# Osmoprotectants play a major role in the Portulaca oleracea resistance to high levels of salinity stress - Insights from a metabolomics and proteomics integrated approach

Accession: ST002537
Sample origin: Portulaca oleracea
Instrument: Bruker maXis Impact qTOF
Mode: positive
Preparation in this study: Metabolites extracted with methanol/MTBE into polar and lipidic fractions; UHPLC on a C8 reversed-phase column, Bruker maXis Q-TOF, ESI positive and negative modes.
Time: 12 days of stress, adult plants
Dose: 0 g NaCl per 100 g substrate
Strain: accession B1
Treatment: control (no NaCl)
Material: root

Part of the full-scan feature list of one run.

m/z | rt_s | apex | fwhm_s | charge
554.4 | 962 | 2.4e3 | 4 | -
510.4 | 962 | 1.3e3 | 3 | -
515.4 | 963 | 2.3e3 | 5 | -
383.3 | 963 | 1.5e3 | 10 | -
656.5 | 963 | 1.5e3 | 2 | -
723.0 | 963 | 1.4e3 | 2 | -
256.3 | 963 | 1.9e3 | 2 | -
663.5 | 963 | 1.8e3 | 8 | -
162.0 | 963 | 1.6e3 | 9 | -
407.3 | 963 | 1.5e3 | 2 | -
109.5 | 964 | 1.5e3 | 4 | -
89.0 | 964 | 1.5e3 | 2 | -
81.0 | 964 | 1.5e3 | 2 | -
494.6 | 964 | 1.3e3 | 3 | -
393.3 | 965 | 2.2e3 | 4 | -
457.3 | 965 | 1.5e3 | 3 | -
385.3 | 965 | 2.3e3 | 4 | -
239.1 | 965 | 2.1e3 | 13 | -
427.2 | 965 | 2.0e3 | 3 | -
722.5 | 966 | 2.1e3 | 47 | -
459.3 | 966 | 2.2e3 | 34 | -
582.4 | 966 | 2.1e3 | 14 | -
612.5 | 966 | 1.3e3 | 4 | -
754.5 | 966 | 1.3e3 | 4 | -
725.5 | 967 | 2.4e3 | 45 | -
339.3 | 967 | 1.9e3 | 33 | -
545.4 | 967 | 1.7e3 | 8 | -
393.3 | 967 | 2.2e3 | 4 | -
283.2 | 967 | 1.5e3 | 4 | -
523.6 | 967 | 1.2e3 | 4 | -
106.0 | 968 | 1.6e3 | 8 | -
540.4 | 968 | 1.5e3 | 7 | -
637.9 | 968 | 1.3e3 | 3 | -
501.4 | 969 | 1.7e3 | 12 | -
568.5 | 969 | 1.4e3 | 4 | -
371.3 | 969 | 1.8e3 | 7 | -
751.5 | 969 | 1.4e3 | 7 | -
375.3 | 970 | 1.6e3 | 5 | -
694.0 | 970 | 1.8e3 | 9 | -
109.5 | 970 | 1.4e3 | 3 | -
